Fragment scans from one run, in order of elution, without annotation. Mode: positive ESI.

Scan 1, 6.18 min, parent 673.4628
mz_values <- c(149.095, 150.066, 179.067, 191.069, 194.126, 215.142, 216.112, 223.131, 245.114, 337.234, 338.239, 341.206, 342.215, 357.170, 359.218, 360.222, 361.222, 361.246)
intensity_values <- c(6, 3, 5, 14, 4, 14, 4, 4, 4, 46, 10, 11, 6, 3, 100, 25, 7, 9)

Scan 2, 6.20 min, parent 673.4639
mz_values <- c(191.067, 192.075, 215.139, 245.110, 337.234, 338.236, 341.203, 359.217, 360.221, 361.228)
intensity_values <- c(9, 2, 5, 4, 36, 8, 8, 100, 16, 3)

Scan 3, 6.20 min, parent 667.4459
mz_values <- c(209.084, 227.068, 227.098, 239.095, 240.095, 253.110, 257.107, 271.114, 275.110, 335.187, 336.193, 351.184, 353.199, 354.202, 372.219, 439.237, 535.323, 537.341)
intensity_values <- c(22, 13, 14, 100, 14, 13, 53, 13, 18, 87, 33, 13, 69, 25, 13, 12, 20, 12)

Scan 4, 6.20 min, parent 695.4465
mz_values <- c(109.940, 191.067, 192.072, 231.107, 257.112, 287.105, 337.228, 341.210, 342.213, 359.215, 360.224, 363.185, 365.207, 381.200, 382.209, 383.217, 394.124, 695.449)
intensity_values <- c(8, 31, 16, 8, 10, 7, 18, 14, 9, 100, 46, 18, 12, 36, 10, 29, 9, 15)

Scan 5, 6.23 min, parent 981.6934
mz_values <- c(239.095, 240.099, 257.103, 258.111, 275.112, 335.187, 336.191, 342.206, 353.197, 354.200, 359.213, 371.211, 439.236, 535.330, 667.445, 668.449, 669.447, 673.460)
intensity_values <- c(100, 13, 50, 16, 13, 92, 23, 11, 73, 16, 54, 17, 28, 26, 93, 37, 12, 37)

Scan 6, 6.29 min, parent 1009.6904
mz_values <- c(245.111, 254.123, 257.111, 335.185, 336.182, 341.203, 359.215, 360.190, 363.187, 381.197, 382.199, 383.215, 593.356, 673.455, 695.440, 696.450, 697.455, 698.458)
intensity_values <- c(16, 23, 44, 18, 20, 70, 24, 31, 23, 46, 27, 33, 23, 33, 100, 58, 21, 18)

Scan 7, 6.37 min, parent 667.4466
mz_values <- c(181.054, 211.064, 225.082, 229.075, 230.079, 247.090, 335.190, 336.191, 341.199, 353.201, 354.210, 355.200, 364.195, 371.209, 383.175, 496.342, 507.305, 508.299)
intensity_values <- c(11, 94, 10, 56, 18, 12, 100, 23, 12, 49, 21, 11, 13, 15, 16, 10, 22, 12)

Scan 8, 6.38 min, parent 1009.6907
mz_values <- c(173.018, 188.079, 205.081, 217.082, 341.206, 342.209, 343.215, 359.217, 360.219, 381.201, 382.205, 383.209, 667.443, 673.460, 674.467, 695.445, 696.448, 697.457)
intensity_values <- c(19, 14, 16, 35, 30, 10, 7, 84, 10, 45, 8, 9, 9, 15, 8, 100, 44, 17)

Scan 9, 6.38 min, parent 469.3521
mz_values <- c(153.090, 155.108, 169.122, 193.119, 251.231, 261.222, 263.241, 279.232, 280.237, 295.232, 296.226, 297.243, 298.243, 323.225, 353.212, 449.365, 450.367, 469.353)
intensity_values <- c(12, 18, 20, 12, 12, 16, 37, 100, 28, 14, 13, 53, 13, 13, 14, 38, 14, 65)

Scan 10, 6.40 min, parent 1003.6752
mz_values <- c(211.065, 229.076, 335.185, 336.191, 341.203, 353.203, 357.170, 371.167, 372.216, 375.185, 377.203, 383.173, 529.282, 667.442, 689.432, 690.439, 691.445, 695.443)
intensity_values <- c(96, 42, 46, 29, 26, 34, 37, 29, 20, 46, 20, 26, 36, 99, 100, 20, 20, 59)

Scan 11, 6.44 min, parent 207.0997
mz_values <- c(118.045, 123.035, 139.007, 146.103, 152.078, 155.105, 164.110, 168.097, 177.102, 177.135, 179.038, 180.045, 181.054, 186.108, 195.072, 195.112, 197.046, 207.100)
intensity_values <- c(15, 18, 19, 37, 16, 16, 17, 100, 33, 16, 16, 17, 30, 58, 24, 42, 23, 50)

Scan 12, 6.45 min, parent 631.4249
mz_values <- c(194.090, 207.098, 280.228, 314.051, 315.072, 315.243, 319.224, 320.224, 321.235, 335.182, 337.235, 338.234, 631.416)
intensity_values <- c(3, 13, 3, 2, 2, 2, 100, 25, 4, 3, 16, 4, 3)

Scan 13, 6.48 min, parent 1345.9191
mz_values <- c(229.080, 337.231, 341.203, 343.218, 381.205, 567.276, 572.303, 573.310, 587.286, 604.299, 699.409, 717.427, 718.429, 719.445, 1026.643, 1031.671, 1032.682, 1033.674)
intensity_values <- c(16, 16, 23, 20, 19, 14, 45, 17, 12, 18, 16, 100, 48, 13, 15, 45, 54, 14)

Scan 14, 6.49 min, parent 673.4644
mz_values <- c(193.083, 207.098, 217.081, 229.080, 337.232, 341.204, 359.217, 360.220, 361.232, 362.233)
intensity_values <- c(4, 3, 4, 13, 5, 7, 100, 18, 11, 3)

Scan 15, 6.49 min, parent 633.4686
mz_values <- c(207.100, 319.224, 320.227, 321.226, 337.233, 338.237)
intensity_values <- c(6, 100, 24, 3, 14, 3)

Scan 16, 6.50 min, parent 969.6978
mz_values <- c(195.088, 211.061, 213.097, 229.081, 335.197, 341.206, 342.211, 343.214, 359.211, 360.226, 367.198, 368.205, 491.322, 493.321, 651.443, 655.447, 656.452, 657.462)
intensity_values <- c(7, 5, 6, 6, 5, 100, 26, 6, 22, 7, 9, 5, 5, 5, 5, 27, 18, 5)

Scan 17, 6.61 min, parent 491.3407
mz_values <- c(153.126, 155.037, 195.076, 209.185, 217.170, 232.089, 264.949, 265.147, 266.151, 270.315, 281.138, 283.156, 284.163, 301.163, 303.149, 353.111, 489.184, 491.341)
intensity_values <- c(5, 5, 6, 9, 6, 5, 5, 100, 30, 9, 6, 53, 9, 8, 6, 7, 5, 30)

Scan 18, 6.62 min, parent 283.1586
mz_values <- c(110.105, 145.012, 149.132, 159.063, 165.121, 177.166, 179.180, 205.118, 240.224, 245.223, 247.262, 263.239, 264.234, 265.147, 273.202, 279.109, 281.116, 283.158)
intensity_values <- c(28, 28, 35, 33, 34, 36, 31, 33, 28, 27, 27, 27, 31, 100, 27, 30, 49, 84)

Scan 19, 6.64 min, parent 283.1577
mz_values <- c(107.087, 111.118, 121.101, 122.996, 142.079, 152.115, 155.084, 167.004, 167.145, 169.101, 178.068, 180.069, 210.160, 265.148, 266.153, 279.104, 281.171, 283.159)
intensity_values <- c(38, 41, 41, 46, 41, 36, 39, 43, 46, 38, 42, 42, 37, 100, 37, 37, 37, 88)

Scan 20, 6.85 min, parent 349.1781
mz_values <- c(163.109, 165.090, 178.169, 181.125, 201.096, 203.145, 220.202, 235.128, 249.244, 255.078, 264.940, 271.052, 271.947, 309.213, 330.250, 333.255, 347.175, 349.178)
intensity_values <- c(9, 4, 4, 5, 5, 5, 5, 21, 4, 4, 4, 4, 4, 4, 5, 4, 4, 100)

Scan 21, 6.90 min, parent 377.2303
mz_values <- c(131.134, 142.077, 205.158, 218.766, 227.206, 236.121, 250.015, 263.135, 265.136, 301.155, 309.204, 310.216, 335.180, 337.019, 339.162, 375.210, 375.252, 377.230)
intensity_values <- c(4, 5, 5, 6, 4, 4, 4, 5, 8, 4, 7, 4, 4, 4, 4, 4, 11, 100)

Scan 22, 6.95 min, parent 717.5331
mz_values <- c(265.147, 266.150, 267.144, 273.180, 283.161, 285.154, 301.162, 345.209, 378.235, 385.222, 404.241, 432.195, 440.263, 489.135, 491.345, 492.337, 493.346, 540.167)
intensity_values <- c(100, 20, 11, 11, 34, 13, 18, 10, 16, 9, 11, 9, 11, 11, 46, 10, 9, 11)

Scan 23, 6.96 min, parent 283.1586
mz_values <- c(135.116, 163.148, 174.967, 177.140, 191.174, 195.071, 209.186, 226.158, 242.113, 261.904, 265.150, 268.313, 281.111)
intensity_values <- c(45, 42, 49, 44, 46, 49, 87, 44, 47, 56, 100, 47, 47)

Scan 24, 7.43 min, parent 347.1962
mz_values <- c(115.074, 148.084, 162.970, 187.115, 189.122, 193.158, 195.110, 201.136, 201.170, 211.148, 249.128, 255.142, 263.184, 267.161, 267.167, 305.234, 345.157, 347.196)
intensity_values <- c(7, 7, 7, 6, 6, 7, 6, 8, 9, 8, 8, 10, 7, 8, 7, 7, 6, 100)

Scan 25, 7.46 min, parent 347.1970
mz_values <- c(129.028, 162.135, 171.111, 179.103, 201.046, 204.162, 204.939, 226.173, 263.187, 264.167, 277.148, 303.231, 321.089, 329.232, 330.030, 345.156, 345.268, 347.195)
intensity_values <- c(4, 3, 4, 3, 4, 3, 4, 3, 3, 4, 4, 3, 3, 3, 3, 3, 3, 100)

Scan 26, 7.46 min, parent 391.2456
mz_values <- c(116.007, 121.099, 149.030, 166.079, 221.143, 231.093, 262.177, 263.191, 267.170, 275.142, 312.196, 328.153, 342.196, 348.174, 350.156, 357.163, 373.244, 391.244)
intensity_values <- c(7, 8, 6, 10, 6, 7, 14, 6, 7, 6, 6, 7, 8, 6, 7, 8, 6, 100)

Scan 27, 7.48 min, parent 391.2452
mz_values <- c(129.984, 164.069, 199.156, 200.042, 217.124, 219.093, 247.144, 250.179, 259.133, 262.176, 264.121, 323.194, 325.878, 374.313, 374.339, 389.171, 389.228, 391.246)
intensity_values <- c(4, 3, 3, 3, 3, 3, 4, 4, 4, 15, 3, 6, 3, 4, 3, 4, 5, 100)

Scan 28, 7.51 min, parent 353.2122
mz_values <- c(99.075, 124.989, 133.102, 196.165, 235.159, 279.160, 285.181, 287.194, 288.934, 313.301, 316.731, 332.225, 333.194, 350.712, 353.211)
intensity_values <- c(5, 7, 5, 5, 6, 6, 5, 5, 5, 5, 7, 5, 5, 7, 100)

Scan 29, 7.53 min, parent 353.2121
mz_values <- c(94.070, 129.012, 147.995, 157.104, 267.165, 269.161, 274.184, 285.178, 285.207, 311.279, 317.184, 332.221, 333.223, 335.155, 336.251, 350.275, 351.283, 353.212)
intensity_values <- c(6, 6, 7, 8, 12, 6, 10, 17, 7, 6, 6, 7, 6, 9, 6, 6, 11, 100)

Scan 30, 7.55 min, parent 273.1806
mz_values <- c(113.124, 132.109, 137.134, 142.090, 193.113, 194.194, 208.162, 212.211, 229.215, 229.754, 230.219, 231.216, 248.234, 253.244, 271.081, 271.125, 273.179)
intensity_values <- c(6, 5, 5, 7, 5, 5, 5, 9, 16, 6, 61, 6, 5, 5, 6, 6, 100)

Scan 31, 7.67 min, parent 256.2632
mz_values <- c(103.078, 108.095, 111.078, 111.120, 116.118, 127.934, 137.130, 154.159, 167.138, 185.065, 205.201, 212.919, 214.041, 221.217, 223.219, 228.137, 240.268, 256.263)
intensity_values <- c(2, 2, 2, 2, 2, 2, 2, 2, 2, 2, 2, 2, 2, 2, 2, 2, 2, 100)

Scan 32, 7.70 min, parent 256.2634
mz_values <- c(107.085, 123.120, 149.132, 153.140, 161.141, 173.174, 193.119, 196.952, 216.260, 223.160, 239.147, 240.265, 246.125, 253.993, 254.040, 254.212, 254.250, 256.263)
intensity_values <- c(3, 3, 3, 3, 3, 3, 4, 3, 3, 4, 6, 3, 3, 3, 3, 3, 3, 100)

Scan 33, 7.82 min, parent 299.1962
mz_values <- c(61.936, 117.083, 200.162, 213.264, 216.189, 219.211, 220.218, 231.095, 238.223, 239.232, 243.213, 245.151, 255.238, 258.286, 261.285, 297.089, 297.242, 299.196)
intensity_values <- c(3, 2, 2, 2, 2, 6, 4, 3, 15, 2, 2, 2, 4, 2, 2, 3, 4, 100)

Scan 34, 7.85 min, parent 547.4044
mz_values <- c(169.121, 262.180, 271.067, 293.177, 294.181, 295.177, 296.176, 297.179, 311.189, 312.189, 329.199, 433.402, 513.430, 531.421, 544.823, 545.272, 545.374, 547.398)
intensity_values <- c(4, 4, 4, 100, 21, 4, 3, 5, 51, 14, 4, 3, 3, 3, 3, 3, 4, 33)

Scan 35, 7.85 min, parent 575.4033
mz_values <- c(135.113, 219.210, 277.195, 278.206, 282.166, 284.088, 297.208, 299.194, 300.198, 301.169, 311.194, 313.226, 321.141, 348.317, 531.430, 532.433, 573.851, 575.397)
intensity_values <- c(4, 4, 5, 4, 4, 4, 5, 100, 26, 6, 5, 4, 4, 3, 6, 6, 5, 61)

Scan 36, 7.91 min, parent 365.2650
mz_values <- c(97.102, 101.014, 158.961, 179.068, 180.071, 183.029, 235.129, 243.090, 286.306, 299.200, 327.212, 330.262, 338.699, 344.891, 347.253, 363.166, 363.250, 365.265)
intensity_values <- c(5, 6, 17, 100, 14, 6, 9, 5, 12, 20, 6, 6, 6, 6, 8, 11, 6, 30)

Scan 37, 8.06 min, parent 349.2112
mz_values <- c(44.971, 121.099, 177.222, 191.182, 204.082, 205.195, 218.031, 221.261, 231.217, 235.205, 249.219, 262.713, 283.164, 299.906, 306.250, 326.147, 333.278, 349.211)
intensity_values <- c(3, 3, 3, 3, 2, 4, 2, 2, 2, 2, 3, 3, 2, 2, 2, 3, 13, 100)

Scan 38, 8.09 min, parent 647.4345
mz_values <- c(187.148, 199.075, 283.208, 315.171, 328.225, 343.194, 344.200, 349.206, 350.227, 361.206, 362.925, 377.229, 479.181, 485.800, 512.810, 600.169, 645.401, 645.470)
intensity_values <- c(7, 8, 9, 8, 8, 100, 24, 7, 8, 8, 8, 7, 8, 8, 9, 8, 8, 8)

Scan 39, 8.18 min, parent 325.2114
mz_values <- c(112.119, 139.014, 196.181, 261.269, 262.206, 264.195, 271.209, 280.210, 281.179, 283.178, 284.172, 287.217, 299.181, 318.202, 318.237, 323.183, 323.229, 325.211)
intensity_values <- c(6, 6, 6, 6, 7, 7, 7, 6, 6, 6, 7, 7, 9, 6, 6, 6, 6, 100)

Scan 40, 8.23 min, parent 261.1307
mz_values <- c(93.889, 175.146, 179.962, 191.116, 204.073, 215.146, 216.151, 219.205, 242.786, 245.226, 248.892, 251.310, 258.281, 259.074, 259.163, 259.282, 261.130)
intensity_values <- c(8, 7, 8, 7, 7, 6, 7, 8, 7, 10, 8, 6, 7, 13, 10, 23, 100)

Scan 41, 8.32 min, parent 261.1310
mz_values <- c(99.045, 164.093, 169.040, 183.062, 219.100, 227.174, 228.021, 228.186, 232.115, 241.075, 241.146, 245.223, 254.219, 258.277, 259.082, 259.212, 259.283, 261.131)
intensity_values <- c(6, 6, 5, 7, 7, 6, 7, 7, 7, 7, 6, 8, 8, 7, 12, 5, 15, 100)

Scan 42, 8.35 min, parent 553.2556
mz_values <- c(135.080, 145.956, 155.968, 210.995, 220.937, 226.949, 235.132, 288.929, 339.179, 350.824, 392.401, 421.247, 491.256, 492.271, 528.483, 536.995, 551.353, 553.257)
intensity_values <- c(4, 3, 4, 4, 4, 5, 4, 5, 4, 4, 4, 3, 3, 3, 3, 3, 16, 100)

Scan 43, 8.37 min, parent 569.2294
mz_values <- c(158.961, 184.884, 190.089, 226.950, 289.143, 294.934, 328.189, 364.926, 430.942, 432.385, 472.863, 492.128, 501.885, 505.038, 522.914, 523.046, 529.727, 569.229)
intensity_values <- c(5, 5, 5, 11, 5, 5, 5, 6, 6, 6, 5, 5, 5, 6, 5, 5, 5, 100)

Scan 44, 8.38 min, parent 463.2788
mz_values <- c(137.062, 197.036, 199.092, 217.086, 243.118, 261.794, 281.055, 298.250, 328.134, 362.952, 381.225, 393.212, 399.310, 400.058, 430.289, 440.380, 446.020, 461.340)
intensity_values <- c(69, 71, 85, 73, 96, 83, 75, 69, 73, 81, 73, 46, 67, 89, 90, 71, 71, 100)

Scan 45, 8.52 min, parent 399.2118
mz_values <- c(129.986, 130.158, 148.113, 163.074, 202.946, 226.957, 259.134, 269.139, 283.261, 287.190, 305.940, 334.962, 361.213, 362.796, 395.323, 399.208)
intensity_values <- c(5, 8, 6, 6, 5, 5, 5, 5, 6, 6, 5, 6, 6, 6, 5, 100)

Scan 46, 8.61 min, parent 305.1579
mz_values <- c(99.097, 149.018, 172.073, 211.171, 219.211, 239.171, 250.071, 250.144, 262.858, 277.214, 285.177, 289.208, 293.286, 303.106, 303.142, 303.185, 303.230, 305.157)
intensity_values <- c(8, 9, 9, 7, 8, 7, 9, 8, 9, 8, 10, 7, 14, 9, 18, 8, 8, 100)

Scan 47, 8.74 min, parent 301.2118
mz_values <- c(104.083, 110.103, 124.122, 146.119, 173.149, 180.197, 184.895, 207.959, 239.239, 240.244, 257.247, 258.250, 275.257, 276.281, 283.265, 292.225, 299.120, 301.211)
intensity_values <- c(8, 7, 6, 6, 6, 6, 7, 9, 12, 19, 46, 59, 7, 8, 6, 7, 10, 100)

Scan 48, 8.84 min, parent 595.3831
mz_values <- c(217.103, 319.147, 460.225, 461.225, 477.263, 478.231, 502.487, 506.062, 533.248, 534.253, 535.259, 536.836, 537.270, 548.303, 581.389, 593.031, 593.274, 595.380)
intensity_values <- c(9, 9, 11, 14, 21, 9, 8, 8, 74, 31, 11, 10, 8, 8, 9, 9, 100, 41)

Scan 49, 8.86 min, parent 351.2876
mz_values <- c(100.078, 183.177, 189.127, 247.203, 259.204, 293.280, 294.291, 302.263, 303.264, 304.268, 313.195, 317.265, 318.160, 330.768, 332.791, 334.318, 349.183, 351.287)
intensity_values <- c(5, 5, 8, 5, 6, 15, 7, 6, 51, 19, 5, 5, 5, 5, 5, 5, 38, 100)

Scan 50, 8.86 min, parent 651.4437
mz_values <- c(152.063, 185.894, 211.058, 289.120, 292.187, 313.283, 315.192, 332.283, 335.286, 363.177, 412.154, 433.256, 480.288, 549.364, 559.359, 585.173, 648.436, 651.444)
intensity_values <- c(11, 11, 11, 12, 14, 11, 11, 11, 28, 18, 11, 13, 11, 11, 15, 11, 14, 100)

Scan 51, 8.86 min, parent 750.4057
mz_values <- c(205.150, 239.100, 275.203, 313.276, 373.266, 377.186, 441.290, 477.092, 693.345, 695.339, 709.383, 709.544, 710.383, 711.380, 712.373, 713.387, 716.938, 747.447)
intensity_values <- c(7, 6, 5, 7, 10, 6, 6, 6, 8, 7, 100, 6, 34, 39, 24, 6, 6, 8)

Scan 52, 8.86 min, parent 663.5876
mz_values <- c(120.989, 169.125, 184.897, 319.201, 331.221, 335.291, 336.302, 339.281, 343.868, 351.288, 352.292, 388.173, 397.193, 496.438, 628.402, 629.865, 642.419, 661.410)
intensity_values <- c(10, 9, 12, 12, 10, 100, 17, 10, 10, 58, 35, 10, 11, 9, 11, 10, 9, 11)

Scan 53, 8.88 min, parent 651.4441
mz_values <- c(163.123, 195.060, 304.261, 325.121, 327.229, 337.200, 357.193, 363.176, 377.185, 423.246, 437.243, 461.298, 477.354, 503.376, 504.314, 649.445, 649.913, 651.442)
intensity_values <- c(10, 8, 8, 9, 15, 8, 9, 9, 10, 11, 10, 10, 9, 9, 10, 21, 10, 100)

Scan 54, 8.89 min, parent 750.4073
mz_values <- c(197.131, 315.062, 373.262, 423.259, 434.234, 488.256, 489.255, 509.167, 604.483, 653.319, 693.344, 695.350, 709.382, 709.503, 710.382, 711.379, 712.383, 713.391)
intensity_values <- c(7, 10, 7, 7, 8, 7, 9, 7, 8, 13, 10, 17, 100, 8, 47, 56, 32, 10)

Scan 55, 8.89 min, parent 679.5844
mz_values <- c(158.996, 178.064, 282.348, 302.260, 327.226, 329.250, 338.769, 345.228, 351.288, 352.288, 381.299, 397.261, 576.702, 634.881, 645.871, 659.497, 677.362, 677.452)
intensity_values <- c(7, 8, 8, 9, 15, 8, 7, 8, 100, 28, 7, 7, 7, 7, 8, 7, 10, 10)

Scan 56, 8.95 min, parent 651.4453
mz_values <- c(138.031, 139.034, 207.095, 211.060, 253.102, 295.146, 309.200, 335.149, 347.222, 393.255, 406.226, 407.239, 419.248, 419.275, 423.235, 549.339, 649.442, 651.444)
intensity_values <- c(3, 4, 2, 3, 3, 3, 3, 6, 3, 4, 3, 3, 2, 3, 4, 3, 3, 100)

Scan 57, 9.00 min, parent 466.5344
mz_values <- c(112.081, 188.066, 224.932, 242.284, 265.968, 328.188, 350.148, 385.167, 418.791, 424.701, 463.273, 463.779, 464.122, 464.292, 464.307, 464.774, 464.890, 466.534)
intensity_values <- c(3, 3, 3, 6, 3, 3, 3, 3, 3, 3, 12, 3, 3, 5, 3, 7, 3, 100)

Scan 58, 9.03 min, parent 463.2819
mz_values <- c(106.962, 124.073, 129.986, 156.077, 213.157, 236.139, 240.132, 243.285, 254.145, 327.925, 333.866, 345.157, 347.157, 352.218, 384.168, 384.238, 395.259, 398.006)
intensity_values <- c(70, 76, 76, 70, 80, 81, 98, 100, 89, 70, 70, 72, 81, 85, 80, 85, 81, 76)

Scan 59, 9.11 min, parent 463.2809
mz_values <- c(205.191, 259.051, 261.186, 274.207, 377.236, 381.298, 385.238, 389.217, 393.208, 423.353, 461.292, 463.287)
intensity_values <- c(19, 19, 17, 17, 19, 16, 16, 20, 19, 17, 19, 100)

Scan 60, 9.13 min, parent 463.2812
mz_values <- c(107.966, 122.095, 168.064, 169.068, 209.134, 221.131, 248.174, 277.300, 315.224, 327.933, 391.167, 396.844, 441.483, 445.347, 447.787, 459.943, 461.750)
intensity_values <- c(61, 74, 75, 67, 67, 77, 70, 72, 82, 89, 89, 65, 74, 100, 81, 61, 72)

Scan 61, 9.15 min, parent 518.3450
mz_values <- c(125.140, 133.988, 178.042, 190.049, 211.058, 221.064, 222.073, 253.061, 276.091, 277.092, 293.042, 329.250, 455.230, 485.787, 500.344, 502.349, 516.246, 518.341)
intensity_values <- c(16, 17, 18, 32, 18, 16, 16, 18, 35, 22, 18, 22, 19, 19, 16, 22, 25, 100)

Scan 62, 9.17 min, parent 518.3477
mz_values <- c(132.089, 153.049, 157.099, 169.075, 200.958, 235.204, 241.194, 250.150, 268.303, 275.196, 298.346, 344.337, 385.253, 447.306, 515.332, 515.389, 515.798, 518.345)
intensity_values <- c(24, 26, 24, 25, 29, 24, 25, 23, 25, 25, 22, 28, 24, 31, 26, 22, 32, 100)

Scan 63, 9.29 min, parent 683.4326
mz_values <- c(158.967, 172.980, 177.002, 186.128, 226.949, 330.200, 357.151, 374.081, 383.346, 386.254, 398.002, 416.765, 595.429, 619.399, 632.440, 671.943, 681.442, 683.431)
intensity_values <- c(10, 9, 11, 10, 10, 10, 11, 15, 10, 11, 11, 13, 10, 10, 12, 10, 10, 100)

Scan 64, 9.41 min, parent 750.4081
mz_values <- c(226.952, 282.190, 451.309, 481.886, 498.893, 583.369, 653.322, 687.452, 693.349, 694.359, 695.341, 709.380, 710.383, 711.377, 712.382, 713.386, 746.873, 750.406)
intensity_values <- c(7, 2, 3, 2, 2, 2, 4, 3, 5, 3, 2, 100, 58, 54, 32, 7, 3, 4)

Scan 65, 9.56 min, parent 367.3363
mz_values <- c(105.069, 119.081, 127.152, 131.084, 133.101, 145.098, 147.139, 159.116, 160.117, 162.142, 163.145, 173.137, 187.152, 213.165, 229.193, 255.217, 259.253, 367.334)
intensity_values <- c(12, 7, 8, 8, 11, 13, 9, 21, 8, 7, 7, 12, 8, 13, 8, 12, 8, 100)

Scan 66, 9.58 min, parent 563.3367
mz_values <- c(140.141, 158.967, 177.111, 226.953, 231.075, 289.929, 294.942, 362.926, 430.914, 448.427, 529.310, 546.322, 547.318, 560.391, 561.230, 561.376, 561.387, 563.337)
intensity_values <- c(6, 10, 7, 15, 8, 7, 11, 13, 15, 6, 7, 7, 11, 8, 7, 10, 26, 100)

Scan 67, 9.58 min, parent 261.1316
mz_values <- c(163.143, 258.280, 259.073, 259.117, 259.153, 259.285, 261.130)
intensity_values <- c(5, 7, 6, 6, 8, 11, 100)

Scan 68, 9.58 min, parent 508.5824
mz_values <- c(158.957, 172.044, 215.105, 256.297, 257.251, 269.129, 271.209, 284.294, 315.111, 395.722, 424.119, 426.339, 437.222, 471.120, 475.311, 477.361, 505.185, 508.583)
intensity_values <- c(9, 8, 10, 12, 10, 10, 8, 8, 8, 8, 9, 9, 10, 9, 9, 9, 10, 100)

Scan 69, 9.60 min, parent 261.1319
mz_values <- c(173.113, 187.058, 199.055, 207.055, 235.198, 240.147, 242.082, 259.082, 259.115, 259.142, 259.276, 261.130)
intensity_values <- c(3, 3, 4, 3, 4, 4, 4, 5, 4, 4, 7, 100)

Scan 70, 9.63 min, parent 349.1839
mz_values <- c(158.800, 177.167, 233.112, 242.872, 252.830, 293.239, 294.153, 303.185, 311.208, 331.293, 345.997, 347.134, 347.167, 347.261, 349.184)
intensity_values <- c(5, 7, 5, 4, 4, 4, 5, 4, 8, 5, 5, 9, 13, 4, 100)

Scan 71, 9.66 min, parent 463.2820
mz_values <- c(127.037, 177.087, 186.079, 199.092, 226.946, 242.932, 261.949, 274.699, 298.171, 325.056, 389.233, 391.179, 393.214, 407.348, 419.288, 456.948, 461.096, 463.288)
intensity_values <- c(42, 39, 36, 36, 30, 35, 40, 40, 36, 32, 41, 34, 41, 32, 35, 31, 36, 100)

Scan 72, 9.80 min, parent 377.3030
mz_values <- c(158.967, 159.111, 177.108, 219.255, 240.897, 248.782, 284.149, 305.233, 306.891, 329.148, 329.246, 334.274, 334.816, 364.318, 375.127, 375.249, 375.347, 377.302)
intensity_values <- c(3, 2, 2, 2, 2, 3, 2, 2, 2, 2, 2, 2, 2, 2, 4, 11, 2, 100)

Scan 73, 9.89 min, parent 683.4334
mz_values <- c(129.986, 147.842, 226.954, 243.941, 269.021, 290.125, 341.337, 359.128, 362.922, 382.216, 475.306, 486.361, 499.346, 614.342, 679.475, 681.382, 681.461, 683.431)
intensity_values <- c(10, 8, 10, 14, 7, 7, 10, 7, 12, 7, 7, 7, 8, 7, 9, 11, 17, 100)

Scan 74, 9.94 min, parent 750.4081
mz_values <- c(377.302, 393.299, 693.346, 709.381, 710.384, 711.381, 712.385, 713.388, 750.402)
intensity_values <- c(3, 4, 2, 100, 48, 50, 20, 4, 2)

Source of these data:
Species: Cyanobacteria
MS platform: maXis
Preparation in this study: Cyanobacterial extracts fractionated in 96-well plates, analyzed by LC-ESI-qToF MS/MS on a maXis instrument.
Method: LC-ESI-qToF MS/MS, maXis
Data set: Cyanobacteria
